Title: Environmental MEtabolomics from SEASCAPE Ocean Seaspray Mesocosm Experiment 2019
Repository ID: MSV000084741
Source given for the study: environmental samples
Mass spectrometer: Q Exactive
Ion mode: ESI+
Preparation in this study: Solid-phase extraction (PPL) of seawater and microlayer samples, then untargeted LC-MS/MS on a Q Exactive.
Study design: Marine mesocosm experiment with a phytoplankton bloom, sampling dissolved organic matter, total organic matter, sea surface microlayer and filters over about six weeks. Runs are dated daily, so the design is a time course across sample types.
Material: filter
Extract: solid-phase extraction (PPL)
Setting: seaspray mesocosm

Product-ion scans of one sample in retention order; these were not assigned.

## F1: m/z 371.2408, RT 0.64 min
m/e: 193.049 233.049 255.085 316.940 326.924 329.194 332.935 342.919 344.935 350.902 360.930 362.945 368.914 371.241
int: 28 23 30 54 104 62 280 73 316 61 978 83 21 1000

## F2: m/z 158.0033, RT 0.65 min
m/e: 78.997 97.008 106.992 120.024 125.003 130.008 148.019 158.003
int: 40 373 344 21 1000 39 37 29

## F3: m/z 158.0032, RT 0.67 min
m/e: 78.997 97.008 106.992 120.024 125.003 130.008 148.019 158.003
int: 41 384 343 22 1000 36 35 26

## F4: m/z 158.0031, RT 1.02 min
m/e: 78.997 95.085 97.007 106.992 112.112 119.999 120.024 125.002 130.008 135.023 140.107 143.013 148.018 158.003
int: 31 15 358 263 15 16 22 1000 29 17 26 12 42 26

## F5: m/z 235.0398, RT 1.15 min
m/e: 119.028 123.023 133.008 135.023 137.002 137.039 147.023 149.023 149.039 161.038 163.018 163.028 181.028 207.044
int: 58 238 32 228 14 175 19 49 48 19 148 25 55 1000

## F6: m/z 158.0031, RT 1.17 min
m/e: 78.997 95.085 97.008 106.992 109.089 112.112 120.024 122.097 125.003 130.008 141.091 143.013 148.019 158.003
int: 24 25 339 261 17 143 21 24 1000 23 28 18 41 26

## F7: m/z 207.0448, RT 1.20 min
m/e: 119.028 123.023 135.023 137.039 147.081 149.023 161.095 161.107 163.019 163.038 165.090 185.041 189.126 207.043
int: 99 334 331 244 110 1000 107 114 207 109 68 69 74 711

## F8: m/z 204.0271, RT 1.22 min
m/e: 83.085 126.055 153.016 154.995 157.011 163.000 164.979 171.026 173.006 178.047 181.011 182.990 199.057 204.027
int: 28 28 38 31 23 133 44 136 215 23 1000 247 77 54

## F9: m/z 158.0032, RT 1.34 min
m/e: 78.997 97.008 106.992 109.088 120.024 122.097 125.003 130.008 143.013 148.019 158.003
int: 31 335 261 13 18 15 1000 25 18 38 25

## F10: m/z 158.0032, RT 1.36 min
m/e: 78.997 97.008 106.992 120.024 125.003 130.008 143.013 148.019 152.998 158.003
int: 30 337 252 19 1000 26 19 39 11 25

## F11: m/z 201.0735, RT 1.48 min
m/e: 57.964 59.894 97.007 124.018 145.101 147.023 159.080 159.116 173.095 177.070 179.893 186.104 201.074
int: 9 12 14 11 29 14 12 23 46 28 12 11 1000

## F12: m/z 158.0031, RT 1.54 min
m/e: 78.997 97.007 106.992 120.024 125.003 130.008 143.013 148.018 158.003
int: 33 368 247 18 1000 27 18 40 28

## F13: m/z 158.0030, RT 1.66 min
m/e: 78.997 97.007 106.992 120.023 125.003 130.008 143.013 148.019 152.998 158.003
int: 27 328 245 20 1000 27 19 42 11 26

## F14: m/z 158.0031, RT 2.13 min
m/e: 78.997 97.007 106.992 120.023 125.002 130.008 143.014 148.019 152.997 158.003
int: 32 371 255 23 1000 31 16 51 15 24

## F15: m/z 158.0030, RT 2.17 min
m/e: 78.997 97.007 106.992 120.023 125.002 130.008 143.013 148.018 152.998 158.003
int: 24 364 251 18 1000 27 20 48 12 27

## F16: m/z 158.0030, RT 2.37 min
m/e: 78.997 97.007 106.992 120.024 125.002 130.008 143.013 148.018 152.997 158.003
int: 24 325 241 20 1000 29 15 41 13 25

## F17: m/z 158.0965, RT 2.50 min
m/e: 78.997 97.007 106.992 112.076 120.023 125.002 130.007 139.055 143.013 148.019 152.998 158.096
int: 12 176 130 7 9 546 18 6 11 21 7 1000

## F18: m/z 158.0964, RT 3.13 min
m/e: 97.007 102.128 106.992 125.002 158.096
int: 35 11 31 111 1000

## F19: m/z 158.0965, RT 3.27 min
m/e: 97.007 102.128 106.992 125.002 130.008 148.018 158.096
int: 58 32 45 169 6 7 1000

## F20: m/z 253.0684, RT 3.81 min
m/e: 72.044 97.064 115.076 137.057 139.000 154.085 155.068 163.004 180.102 189.126 208.097 212.252 235.025 253.068
int: 62 30 70 116 404 53 664 44 85 30 315 21 36 1000

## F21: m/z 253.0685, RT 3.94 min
m/e: 72.044 89.059 97.064 115.074 137.058 139.000 154.085 155.068 163.004 180.102 207.156 208.097 215.000 253.068
int: 132 29 18 59 100 388 57 643 27 116 26 495 28 1000

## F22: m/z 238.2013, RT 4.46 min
m/e: 83.085 112.067 137.058 149.957 157.100 164.106 178.122 192.101 193.121 196.132 203.141 206.116 220.096 220.170
int: 236 174 164 170 149 307 150 282 404 368 151 282 305 1000

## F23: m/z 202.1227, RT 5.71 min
m/e: 174.091 202.123
int: 146 1000

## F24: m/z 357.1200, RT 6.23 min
m/e: 129.052 143.032 227.053 231.084 241.032 242.035 243.035 255.085 259.118 285.095 299.110 357.116
int: 7 58 55 40 425 26 12 34 9 94 114 1000

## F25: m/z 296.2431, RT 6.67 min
m/e: 59.049 64.957 86.892 117.090 124.854 151.013 176.071 185.957 187.933 194.185 204.956 248.253 281.352
int: 149 55 51 100 60 57 1000 51 56 65 81 53 58

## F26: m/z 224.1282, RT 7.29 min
m/e: 107.049 121.065 121.101 122.060 125.060 135.117 145.101 161.096 163.112 168.065 178.123 189.091 206.118 224.130
int: 33 77 29 34 29 47 135 123 498 24 1000 57 207 664

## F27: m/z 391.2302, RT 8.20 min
m/e: 149.023 373.220 374.223 391.231
int: 12 1000 134 446

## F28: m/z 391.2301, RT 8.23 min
m/e: 149.023 373.220 374.223 391.230
int: 11 1000 128 427

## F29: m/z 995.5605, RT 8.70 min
m/e: 88.125 89.060 95.129 152.016 166.861 188.908 216.277 282.983 297.103 395.390 600.657 734.916 871.036 995.561
int: 19 27 16 17 18 21 17 29 18 22 18 19 18 1000

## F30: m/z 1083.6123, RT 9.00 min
m/e: 64.033 114.144 185.020 229.078 306.307 311.799 352.967 358.960 403.394 517.504 835.760 852.662 930.964 1083.612
int: 52 44 43 43 44 43 51 54 43 42 64 61 44 1000

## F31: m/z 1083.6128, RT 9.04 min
m/e: 56.949 78.940 78.981 82.010 92.935 92.940 245.126 308.071 347.060 419.730 624.016 1083.614
int: 32 38 30 36 32 32 35 31 35 36 33 1000

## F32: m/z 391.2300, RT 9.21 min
m/e: 331.209 332.212 333.214 373.220 391.229
int: 10 33 22 129 1000

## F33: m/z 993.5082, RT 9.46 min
m/e: 129.026 147.908 231.169 345.149 457.180 477.233 660.358 733.943 742.748 877.493 935.502 936.506 937.505 993.508
int: 26 18 19 46 20 29 19 19 18 36 344 171 30 1000

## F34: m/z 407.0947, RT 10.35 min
m/e: 117.055 149.023 193.048 277.068 291.046 305.064 309.097 335.110 336.113 349.089 349.126 350.093 350.129 407.091
int: 16 19 19 40 36 25 19 646 89 1000 312 149 50 859

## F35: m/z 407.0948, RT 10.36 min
m/e: 117.055 193.049 277.068 291.047 305.063 309.099 329.195 335.110 336.114 349.088 349.125 350.092 350.128 407.090
int: 16 20 66 47 31 19 20 832 115 1000 370 142 59 825

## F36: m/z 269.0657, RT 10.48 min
m/e: 100.021 103.039 108.851 124.086 135.080 149.023 193.050 199.111 213.126 223.148 227.104 227.140 241.122
int: 77 83 72 71 78 1000 310 156 139 120 122 70 162

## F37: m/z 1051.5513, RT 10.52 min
m/e: 90.974 139.877 204.006 265.134 300.697 353.094 355.207 510.388 519.900 705.465 818.885 993.551 994.538 1051.550
int: 39 47 39 43 38 42 40 41 47 40 47 211 83 1000

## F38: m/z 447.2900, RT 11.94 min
m/e: 138.958 447.293
int: 13 1000

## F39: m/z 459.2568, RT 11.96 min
m/e: 329.194 387.236 388.239 459.257
int: 14 1000 151 446

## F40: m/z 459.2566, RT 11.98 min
m/e: 329.194 387.235 388.239 459.257
int: 14 1000 170 419

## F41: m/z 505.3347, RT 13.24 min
m/e: 447.162 505.334
int: 5 1000

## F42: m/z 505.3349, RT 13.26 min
m/e: 504.323 505.335
int: 184 1000

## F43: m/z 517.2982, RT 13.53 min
m/e: 387.237 445.277 446.280 517.298
int: 15 1000 116 515

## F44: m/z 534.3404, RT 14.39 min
m/e: 59.049 93.010 149.022 151.052 156.100 314.193 372.198 462.143 502.299
int: 227 498 38 552 39 144 37 63 1000

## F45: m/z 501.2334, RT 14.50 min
m/e: 87.044 103.039 133.029 149.024 177.055 193.050 194.053 237.076 249.113 255.087 281.103 282.106 293.139 295.082
int: 53 33 25 209 95 563 35 123 37 82 1000 92 29 45

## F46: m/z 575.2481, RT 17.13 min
m/e: 149.023 189.054 193.048 217.086 225.073 283.082 323.147 351.144 373.125 373.162 391.134 391.177 489.135 489.173
int: 462 97 88 224 1000 104 696 203 99 329 341 146 225 210

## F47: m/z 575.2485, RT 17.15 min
m/e: 139.000 149.023 217.087 225.073 283.082 287.126 323.147 351.145 373.163 391.135 391.174 489.130 489.169 575.253
int: 61 178 83 1000 62 72 539 87 355 153 151 112 185 656

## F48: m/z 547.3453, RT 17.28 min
m/e: 149.023 180.102 199.094 313.198 314.201 331.209 371.240 372.244 403.231 547.345
int: 6 6 34 39 5 10 306 56 7 1000

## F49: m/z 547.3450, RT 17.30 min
m/e: 149.023 180.102 199.094 255.157 313.199 314.202 331.209 371.241 372.244 373.247 403.231 547.345
int: 5 6 39 5 37 7 11 301 57 6 7 1000

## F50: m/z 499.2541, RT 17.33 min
m/e: 69.070 103.039 133.028 149.023 193.050 194.053 217.086 218.089 255.086 256.090 261.112 279.123 323.149 324.152
int: 138 39 51 456 1000 76 727 66 567 56 168 115 634 104

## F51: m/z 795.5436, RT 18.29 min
m/e: 795.544
int: 1000

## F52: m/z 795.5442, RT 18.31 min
m/e: 795.543
int: 1000

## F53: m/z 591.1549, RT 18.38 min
m/e: 139.073 155.068 197.115 213.110 313.199 329.193 371.240 407.217 427.266 429.282 430.285 470.317 499.153 591.155
int: 112 89 47 123 57 86 232 40 72 1000 128 49 76 144

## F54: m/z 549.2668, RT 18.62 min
m/e: 149.023 199.094 200.097 207.065 217.086 235.097 257.078 297.167 351.180 352.183 373.162 433.183 434.187 549.267
int: 128 499 39 136 54 42 278 161 418 76 98 778 168 1000

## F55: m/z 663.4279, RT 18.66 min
m/e: 149.023 155.068 193.050 199.094 213.111 371.240 429.283 430.288 435.160 447.291 487.324 488.328 489.331 663.429
int: 16 12 12 47 10 15 48 13 10 13 425 109 20 1000

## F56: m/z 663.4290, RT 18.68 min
m/e: 149.024 155.068 193.049 199.094 213.110 230.112 371.240 429.282 430.284 447.294 487.324 488.328 489.331 663.429
int: 9 9 8 47 10 12 17 50 12 9 424 113 22 1000

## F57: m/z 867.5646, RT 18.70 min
m/e: 287.145 331.208 345.189 371.238 385.217 389.248 403.230 443.258 447.289 461.268 795.542 796.546 797.551 867.564
int: 46 79 75 62 64 68 86 67 63 58 1000 707 166 924

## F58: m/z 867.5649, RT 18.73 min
m/e: 287.146 331.210 345.189 371.241 385.219 389.253 403.230 443.261 447.294 461.273 795.544 796.546 797.547 867.565
int: 36 48 66 63 76 52 75 64 46 38 1000 642 173 953

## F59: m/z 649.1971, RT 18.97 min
m/e: 139.073 155.068 213.110 255.156 271.152 371.240 387.235 429.282 430.286 485.308 487.324 488.327 557.192 649.197
int: 144 123 81 56 108 66 77 204 43 73 1000 234 44 117

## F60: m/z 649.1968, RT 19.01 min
m/e: 139.073 155.068 213.110 255.156 271.152 329.193 371.241 387.235 429.282 434.187 485.308 487.324 488.328 649.197
int: 120 124 85 43 105 44 53 77 225 53 62 1000 241 122

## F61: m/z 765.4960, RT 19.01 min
m/e: 257.974 331.209 765.497
int: 8 7 1000

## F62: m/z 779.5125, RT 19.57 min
m/e: 149.023 199.094 213.111 313.198 487.324 545.366 546.374 563.375 603.408 604.410 605.408 779.512
int: 15 48 15 15 20 33 13 15 273 99 28 1000

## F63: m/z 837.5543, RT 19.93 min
m/e: 117.055 199.095 603.404 661.450 662.453 837.555
int: 49 42 24 194 72 1000

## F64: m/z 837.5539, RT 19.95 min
m/e: 199.094 603.407 661.451 662.453 837.555
int: 45 28 198 79 1000

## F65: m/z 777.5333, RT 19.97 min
m/e: 735.485 777.533
int: 37 1000

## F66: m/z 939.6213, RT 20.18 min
m/e: 149.023 177.055 189.055 193.049 199.094 233.082 939.622
int: 102 64 40 102 34 46 1000

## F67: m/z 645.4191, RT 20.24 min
m/e: 195.099 199.094 212.102 353.231 369.225 411.272 412.276 427.267 428.272 469.314 470.318 471.321 603.371 645.419
int: 22 145 25 42 32 214 53 70 21 1000 285 48 17 415

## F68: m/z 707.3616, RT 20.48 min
m/e: 149.023 199.094 207.065 217.087 257.079 275.128 297.168 333.171 433.184 434.187 463.193 531.257 532.260 707.360
int: 89 379 83 76 296 84 573 119 1000 173 105 459 121 324

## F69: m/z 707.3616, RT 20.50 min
m/e: 149.023 199.094 207.066 217.086 257.079 275.128 297.167 333.171 433.183 434.187 463.191 531.256 532.260 707.360
int: 75 449 64 77 322 81 572 145 1000 185 64 552 155 276

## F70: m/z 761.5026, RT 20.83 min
m/e: 137.056 139.072 195.098 199.094 212.101 469.314 485.308 527.355 528.359 543.347 544.349 585.397 586.400 761.502
int: 20 42 32 167 22 44 23 190 67 70 24 1000 328 459

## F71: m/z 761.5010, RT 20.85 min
m/e: 139.073 195.099 199.094 212.102 469.313 485.310 527.355 528.358 543.350 544.356 585.397 586.400 587.404 761.502
int: 31 34 158 28 54 28 223 55 81 24 1000 331 49 465

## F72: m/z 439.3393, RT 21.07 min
m/e: 57.069 109.099 139.075 149.133 151.148 195.138 199.094 243.138 257.191 297.185 325.253 326.188 353.248 439.341
int: 50 46 24 31 27 35 166 40 26 112 27 34 1000 453

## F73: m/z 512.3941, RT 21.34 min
m/e: 149.024 199.094 217.087 291.232
int: 1000 708 665 765

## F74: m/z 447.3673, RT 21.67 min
m/e: 57.069 59.049 69.069 71.085 85.100 87.044 89.059 95.085 103.039 131.106
int: 334 272 289 1000 578 635 387 327 742 297

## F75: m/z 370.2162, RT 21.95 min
m/e: 134.000 268.320 269.803 299.131 327.164 328.081 355.193 360.000 370.216
int: 44 46 47 141 314 76 462 89 1000

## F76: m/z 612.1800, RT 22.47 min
m/e: 91.057 167.056 239.095 241.092 268.977 285.009 287.009 299.062 300.063 301.059 303.020 355.071 357.068 420.993
int: 1000 403 530 251 193 388 342 431 214 363 208 205 376 255

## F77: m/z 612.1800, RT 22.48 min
m/e: 91.057 167.055 239.095 241.092 285.009 286.010 287.009 299.062 300.063 301.059 303.020 355.070 357.068 420.993
int: 1000 478 511 230 424 207 320 448 195 402 248 243 364 245

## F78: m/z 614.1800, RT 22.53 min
m/e: 91.057 93.054 167.056 169.052 239.095 240.096 241.092 285.009 287.007 299.061 301.059 305.018 357.068 359.066
int: 1000 201 416 223 357 217 436 209 457 240 418 237 365 208

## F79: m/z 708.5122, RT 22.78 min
m/e: 252.129 383.142 439.204 483.694 495.267 526.818 551.329 584.338 606.998 607.384 630.749
int: 10 79 353 14 1000 12 214 10 15 21 11

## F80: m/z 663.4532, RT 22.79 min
m/e: 194.206 307.112 327.076 363.172 383.141 411.360 439.203 487.328 495.266 551.326 560.094 579.094
int: 11 21 37 13 279 14 823 46 1000 53 10 11

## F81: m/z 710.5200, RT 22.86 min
m/e: 349.004 384.146 430.883 439.205 440.207 441.210 473.427 495.266 496.270 497.273 501.119 551.325 552.332 553.337
int: 47 49 34 128 305 246 33 203 775 1000 33 52 110 200

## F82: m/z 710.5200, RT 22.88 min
m/e: 80.910 366.387 384.146 385.144 439.201 440.206 441.211 465.425 495.265 496.269 497.272 552.328 553.333 703.141
int: 38 37 91 38 122 377 286 36 170 964 1000 130 241 37

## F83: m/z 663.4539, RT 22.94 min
m/e: 57.070 307.111 327.078 363.171 383.141 439.203 440.205 495.266 496.266 551.329
int: 14 17 45 12 271 827 11 1000 23 68

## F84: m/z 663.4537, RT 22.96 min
m/e: 57.070 147.116 251.047 307.109 327.078 383.141 439.203 495.266 551.329
int: 15 17 10 16 42 258 773 1000 55

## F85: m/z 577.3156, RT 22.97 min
m/e: 86.096 109.101 132.102 201.056 208.099 218.085 232.155 236.095 236.128 304.156 341.240 364.179 431.257 467.239
int: 274 23 41 20 23 53 295 1000 29 20 35 21 28 31

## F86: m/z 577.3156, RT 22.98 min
m/e: 86.096 132.101 208.099 218.085 223.962 232.154 236.095 321.184 341.245 346.168 349.179 354.156 431.253 467.241
int: 255 30 31 62 11 284 1000 33 54 20 21 24 24 40

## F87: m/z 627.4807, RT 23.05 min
m/e: 68.046 72.982 85.985 132.896 183.018 260.844 290.133 371.239 425.098 447.244 547.170 607.515 627.481
int: 54 51 58 54 58 60 55 123 52 57 55 60 1000

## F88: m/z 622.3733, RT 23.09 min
m/e: 86.096 92.054 205.153 218.083 232.155 236.095 297.279 323.195 341.242 384.412 398.453 431.253 465.463 467.241
int: 413 56 55 91 421 1000 378 58 172 54 55 114 87 103

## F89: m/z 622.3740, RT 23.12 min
m/e: 55.990 86.096 218.084 232.154 236.095 297.277 341.244 349.178 390.920 431.258 442.401 467.238 513.398 557.138
int: 54 287 90 492 1000 87 57 82 55 115 57 120 54 61

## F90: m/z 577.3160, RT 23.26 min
m/e: 71.085 86.096 97.869 109.101 208.099 218.084 232.155 236.095 246.765 247.170 321.184 341.241 371.327 401.733
int: 42 280 23 30 27 53 297 1000 24 26 45 67 24 26

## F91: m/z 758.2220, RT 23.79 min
m/e: 77.063 91.057 94.958 149.044 167.055 225.042 239.096 281.051 285.008 299.061 342.996 344.973 359.029 391.812
int: 65 453 66 164 562 283 312 122 101 1000 92 264 541 71
